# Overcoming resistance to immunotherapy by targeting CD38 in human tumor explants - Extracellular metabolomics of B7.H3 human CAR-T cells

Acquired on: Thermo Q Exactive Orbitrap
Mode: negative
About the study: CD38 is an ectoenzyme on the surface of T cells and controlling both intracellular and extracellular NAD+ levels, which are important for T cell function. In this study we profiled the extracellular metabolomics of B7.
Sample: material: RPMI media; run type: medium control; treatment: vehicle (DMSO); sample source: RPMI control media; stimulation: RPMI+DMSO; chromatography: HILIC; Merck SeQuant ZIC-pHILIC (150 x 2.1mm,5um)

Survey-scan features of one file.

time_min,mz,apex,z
16.44,96.970,1.0e6,-
16.44,100.985,1.0e6,-
16.50,270.007,5.2e5,1
16.62,94.993,5.4e5,-
16.66,130.087,8.8e5,-
16.72,100.985,1.1e6,-
16.86,94.993,5.5e5,-
16.98,320.895,2.7e5,-
17.02,113.024,6.3e5,-
17.04,94.993,5.9e5,-
17.04,96.977,5.8e5,-
17.04,172.970,4.2e5,-
17.04,313.931,3.1e5,-
17.06,145.098,7.7e5,-
17.06,114.056,3.8e5,-
17.06,250.947,3.6e5,-
17.10,96.970,9.3e5,-
17.22,94.993,5.8e5,-
17.41,89.024,1.9e6,-
17.43,294.919,3.6e5,-
17.45,310.877,3.6e5,-
17.45,180.958,3.0e5,-
17.45,240.949,2.8e5,-
17.47,244.905,4.2e5,-
17.47,416.841,3.1e5,-
17.47,350.870,3.1e5,-
17.51,266.929,5.4e5,-
17.53,354.892,4.9e5,-
17.53,386.881,4.4e5,-
17.53,163.016,3.5e5,-
17.53,120.972,3.1e5,-
17.55,162.969,6.8e5,-
17.55,82.974,4.5e5,-
17.57,246.897,1.1e6,-
17.57,458.826,6.8e5,-
17.57,182.923,4.4e5,-
17.59,294.920,1.7e6,-
17.59,590.814,1.6e6,-
17.59,323.905,9.5e5,-
17.60,888.043,1.1e6,-
17.60,417.861,7.1e5,-
17.60,830.738,5.1e5,-
17.62,190.955,2.1e6,-
17.62,162.965,1.8e6,-
17.62,909.035,1.5e6,-
17.62,790.076,1.3e6,-
17.62,527.829,1.1e6,-
17.62,761.258,8.9e5,-
17.62,123.971,8.6e5,-
17.62,833.744,8.3e5,-
17.62,242.945,7.0e5,-
17.62,803.247,6.2e5,2
17.64,898.208,2.4e6,2
17.64,296.907,2.3e6,-
17.64,228.922,1.7e6,-
17.64,335.397,1.6e6,-
17.64,692.784,1.6e6,-
17.64,817.399,1.4e6,-
17.64,923.364,1.4e6,-
17.64,402.884,1.3e6,-
17.64,310.935,1.2e6,-
17.64,697.107,1.1e6,-
17.64,334.879,1.0e6,-
17.64,171.960,1.0e6,-
17.64,676.114,8.1e5,-
17.64,901.384,8.0e5,-
17.64,184.972,5.9e5,-
17.64,87.974,5.4e5,-
17.64,185.976,4.8e5,-
17.66,789.741,2.2e6,-
17.66,838.728,1.4e6,-
17.66,180.926,1.1e6,-
17.66,468.855,9.3e5,-
17.66,103.413,8.7e5,-
17.66,70.312,8.0e5,-
17.66,400.903,7.9e5,-
17.66,547.326,7.8e5,-
17.66,711.435,6.1e5,-
17.66,449.860,5.9e5,-
17.66,626.812,4.5e5,-
17.66,83.725,4.2e5,-
17.68,931.192,2.5e6,-
17.68,732.427,2.5e6,-
17.68,966.014,2.2e6,-
17.68,454.351,1.8e6,-
17.68,932.696,1.8e6,-
17.68,931.026,1.7e6,-
17.68,860.384,1.7e6,-
17.68,951.191,1.6e6,-
17.68,919.701,1.5e6,-
17.68,825.396,1.4e6,-
17.68,73.978,1.3e6,-
17.68,343.896,1.2e6,-
17.68,70.313,1.0e6,-
17.68,377.902,9.8e5,-
17.68,931.359,9.8e5,-
17.68,73.977,9.6e5,-
17.68,705.773,9.4e5,-
17.68,76.198,8.7e5,-
17.68,103.411,7.8e5,-
17.68,124.971,7.5e5,-
17.68,82.085,7.2e5,-
17.68,586.817,6.9e5,-
17.68,237.932,6.7e5,-
17.68,540.819,6.5e5,-
17.68,85.752,6.3e5,-
17.68,966.683,6.3e5,-
17.68,93.861,5.4e5,-
17.68,489.852,5.4e5,-
17.68,93.859,5.0e5,-
17.68,376.886,4.0e5,-
17.70,878.212,2.8e6,2
17.70,838.394,2.4e6,-
17.70,134.973,2.2e6,-
17.70,754.420,2.0e6,3
17.70,277.924,2.0e6,-
17.70,825.061,2.0e6,-
17.70,256.926,1.9e6,-
17.70,873.715,1.8e6,-
17.70,356.904,1.4e6,-
17.70,874.050,1.3e6,-
17.70,91.637,1.3e6,-
17.70,76.200,1.2e6,-
17.70,416.899,1.1e6,-
17.70,646.789,1.1e6,-
17.70,417.894,1.0e6,-
17.70,944.359,9.8e5,-
17.70,966.348,9.8e5,-
17.70,161.976,8.7e5,-
17.70,207.953,8.5e5,-
17.70,82.087,8.5e5,-
17.70,634.297,6.1e5,-
17.70,85.751,5.9e5,-
17.70,220.918,5.7e5,-
17.70,910.715,5.7e5,-
17.70,482.871,5.5e5,-
17.70,99.748,5.3e5,-
17.70,641.777,5.1e5,-
17.72,91.639,1.6e6,-
17.72,205.965,1.4e6,-
17.72,803.406,1.3e6,-
17.72,82.975,8.9e5,-
17.72,354.892,8.1e5,-
17.72,245.958,7.3e5,-
17.72,408.883,7.0e5,-
17.72,165.973,6.7e5,-
17.72,774.753,6.3e5,-
17.72,100.219,4.5e5,-
17.72,99.747,3.3e5,-
17.74,295.405,2.7e6,-
17.74,601.805,2.1e6,-
17.74,271.937,1.7e6,-
17.74,311.930,1.7e6,-
17.74,296.918,1.5e6,-
17.74,782.079,1.4e6,-
17.74,389.877,1.4e6,-
17.74,303.908,1.2e6,-
17.74,880.717,1.1e6,-
17.74,643.797,1.1e6,-
17.74,655.290,1.0e6,2
17.74,376.906,1.0e6,-
17.74,527.329,1.0e6,-
17.74,315.401,9.9e5,-
17.74,392.854,8.1e5,-
17.74,230.947,6.8e5,-
17.74,162.904,5.2e5,-
17.74,360.892,4.9e5,-
17.74,331.893,4.4e5,-
17.76,580.312,2.1e6,2
17.76,362.891,1.9e6,-
17.76,156.955,1.7e6,-
17.76,334.875,1.7e6,-
17.76,860.718,1.5e6,-
17.76,979.345,1.5e6,-
17.76,270.942,1.3e6,-
17.76,984.175,1.2e6,2
17.76,286.890,1.1e6,-
17.76,183.984,1.0e6,-
17.76,162.969,1.0e6,-
17.76,228.947,9.3e5,-
17.76,720.267,8.9e5,2
17.76,822.754,7.4e5,-
17.76,402.371,7.1e5,-
17.76,434.855,6.9e5,-
17.76,874.385,6.2e5,-
17.76,373.884,5.6e5,-
17.76,139.994,5.6e5,-
17.76,222.926,5.5e5,-
17.76,439.862,4.9e5,-
17.76,228.839,4.4e5,-
17.76,163.015,4.4e5,-
17.76,97.525,3.6e5,-
17.78,707.772,2.8e6,-
17.78,560.817,2.6e6,-
17.78,228.919,2.2e6,-
17.78,719.097,2.2e6,3
17.78,400.840,1.9e6,-
17.78,767.751,1.8e6,3
17.78,803.072,1.7e6,-
17.78,648.119,1.5e6,-
17.78,79.865,1.4e6,-
17.78,896.039,1.2e6,-
17.78,780.757,9.2e5,-
17.78,795.415,8.0e5,-
17.78,168.961,7.7e5,-
17.78,87.972,5.7e5,-
17.78,262.919,5.2e5,-
17.80,614.802,2.3e6,-
17.80,749.764,2.2e6,-
17.80,895.705,1.5e6,-
17.80,400.846,1.5e6,-
17.80,204.970,1.5e6,-
17.80,420.864,1.4e6,-
17.80,855.729,1.2e6,-
17.80,100.001,1.2e6,-
17.80,697.441,9.9e5,-
17.80,811.738,9.4e5,-
17.80,810.073,8.8e5,-
17.80,367.858,8.4e5,-
17.80,706.782,5.4e5,-
17.80,788.089,5.0e5,-
17.80,867.222,4.8e5,-
17.81,162.953,2.1e6,-
17.81,683.776,1.9e6,3
17.81,378.886,1.4e6,-
17.81,951.692,1.3e6,-
17.81,909.370,1.1e6,3
17.81,507.333,7.1e5,-
17.81,752.761,6.4e5,-
17.81,121.029,4.0e5,-
17.83,124.001,1.7e6,-
17.83,313.917,1.4e6,-
17.83,661.449,1.4e6,-
17.83,352.862,1.1e6,-
17.83,384.875,1.1e6,-
17.83,732.762,1.0e6,-
17.83,167.960,8.5e5,-
17.83,186.972,5.9e5,-
17.83,904.200,5.5e5,-
17.83,484.866,4.7e5,-
17.85,228.943,2.3e6,-
17.85,813.737,2.2e6,-
17.85,917.702,1.0e6,-
17.85,387.878,1.0e6,-
17.85,162.950,9.6e5,-
17.85,102.990,6.9e5,-
17.85,667.284,5.3e5,-
17.85,704.107,4.6e5,-
17.85,162.937,3.0e5,-
17.85,168.973,2.8e5,-
17.87,294.920,1.6e6,-
17.87,254.928,5.8e5,-
17.89,315.902,6.1e5,-
17.89,708.273,5.1e5,-
17.93,162.954,1.7e6,-
17.93,808.061,6.6e5,-
17.93,830.051,6.5e5,-
17.93,747.247,6.0e5,-
17.93,780.234,5.7e5,-
17.93,715.757,4.9e5,-
17.93,702.098,3.9e5,-
17.93,768.741,3.8e5,-
17.95,852.714,1.9e6,1
17.95,587.797,1.8e6,1
17.95,885.696,1.6e6,-
17.95,737.418,8.3e5,-
17.95,958.677,7.2e5,-
17.95,641.282,6.8e5,2
17.95,208.954,5.6e5,-
17.95,568.303,5.4e5,2
17.95,724.088,5.4e5,-
17.95,794.730,5.2e5,-
17.95,843.386,4.9e5,-
17.95,914.025,4.5e5,-
17.95,100.040,3.6e5,-
17.97,567.801,2.6e6,1
17.97,746.745,2.6e6,1
17.97,779.733,2.4e6,-
17.97,799.728,2.2e6,1
17.97,832.713,1.6e6,-
17.97,905.693,1.4e6,-
17.97,694.266,1.1e6,2
17.97,938.679,8.7e5,-
17.97,674.270,7.0e5,2
17.97,662.774,6.6e5,-
17.97,621.287,6.3e5,-
17.97,727.251,5.8e5,2
17.97,813.387,4.1e5,-
17.97,886.198,3.7e5,-
17.99,946.667,2.5e6,1
17.99,342.883,2.0e6,-
17.99,668.764,1.4e6,-
17.99,787.720,1.1e6,-
17.99,807.716,9.3e5,-
17.99,924.683,9.3e5,-
17.99,708.758,4.5e5,-
17.99,554.812,3.5e5,-
17.99,200.957,2.7e5,-
18.01,681.755,2.3e6,1
18.01,461.836,2.1e6,-
18.01,648.767,1.7e6,1
18.01,376.370,9.7e5,-
18.01,356.374,9.7e5,-
18.01,860.699,8.8e5,-
18.01,534.814,7.8e5,-
18.01,893.685,5.0e5,-
18.01,122.972,3.7e5,-
18.02,575.789,2.0e6,1
18.02,469.823,1.8e6,-
18.02,701.750,1.6e6,1
18.02,754.734,1.4e6,1
18.02,409.356,1.3e6,-
18.02,595.784,1.2e6,1
18.02,162.954,1.1e6,-
18.02,709.737,9.8e5,-
18.02,232.924,7.3e5,-
18.02,774.729,6.9e5,-
18.02,670.762,6.4e5,-
18.02,818.717,5.2e5,-
18.02,868.685,4.5e5,-
18.02,702.253,3.5e5,2
18.02,755.237,3.0e5,-
18.02,378.865,2.9e5,-
18.04,500.824,1.5e6,-
18.04,962.642,1.4e6,-
18.04,603.771,1.4e6,1
18.04,656.754,1.4e6,-
18.04,689.741,1.4e6,-
18.04,762.720,1.0e6,1
18.04,742.722,9.8e5,1
18.04,302.890,8.8e5,-
18.04,795.706,7.9e5,-
18.04,815.702,6.4e5,-
18.04,770.708,6.3e5,-
18.04,725.711,5.8e5,-
18.04,542.801,4.7e5,-
18.04,496.827,4.5e5,-
18.04,940.660,4.4e5,-
18.04,425.330,4.4e5,-
18.04,678.751,4.4e5,-
18.04,606.788,3.5e5,-
18.04,550.788,3.4e5,-
18.04,896.669,3.1e5,-
18.04,690.244,3.0e5,-
18.04,100.982,2.8e5,-
18.06,750.712,2.2e6,1
18.06,288.895,2.2e6,-
18.06,856.677,2.0e6,1
18.06,636.758,1.4e6,1
18.06,477.810,1.4e6,-
18.06,583.775,1.1e6,1
18.06,684.739,1.0e6,-
18.06,978.614,8.3e5,-
18.06,611.760,8.2e5,1
18.06,717.724,6.4e5,-
18.06,803.693,5.8e5,-
18.06,758.700,5.1e5,-
18.06,364.361,4.9e5,-
18.06,394.860,4.4e5,-
18.06,811.679,4.0e5,-
18.06,372.878,3.5e5,-
18.06,768.685,3.4e5,-
18.06,790.703,3.4e5,-
18.06,558.776,3.3e5,-
18.06,312.893,2.9e5,-
18.06,204.903,2.8e5,-
18.08,328.888,1.4e6,-
18.08,766.685,1.4e6,-
18.08,664.741,8.7e5,1
18.08,697.728,7.8e5,1
18.08,652.732,7.7e5,1
18.08,417.343,6.9e5,-
18.08,672.728,6.2e5,-
18.08,686.737,5.1e5,-
18.08,705.716,4.8e5,1
18.08,218.926,4.1e5,-
18.08,874.650,3.6e5,-
18.08,638.737,3.4e5,-
18.08,206.929,2.6e5,-
18.10,371.846,2.3e6,1
18.10,660.719,2.1e6,-
18.10,222.923,1.5e6,-
18.10,391.843,1.4e6,1
18.10,516.797,1.2e6,-
18.10,872.650,1.2e6,-
18.10,591.762,9.3e5,1
18.10,184.929,9.1e5,-
18.10,300.872,8.7e5,-
18.10,399.830,6.8e5,-
18.10,493.784,6.5e5,-
18.10,599.749,6.4e5,-
18.10,700.713,6.2e5,-
18.10,619.746,5.8e5,1
18.10,272.900,5.2e5,-
18.10,596.745,5.0e5,-
18.10,994.588,4.0e5,-
18.10,494.783,3.8e5,-
18.10,286.896,3.7e5,-
18.10,733.698,3.6e5,-
18.10,622.764,2.9e5,-
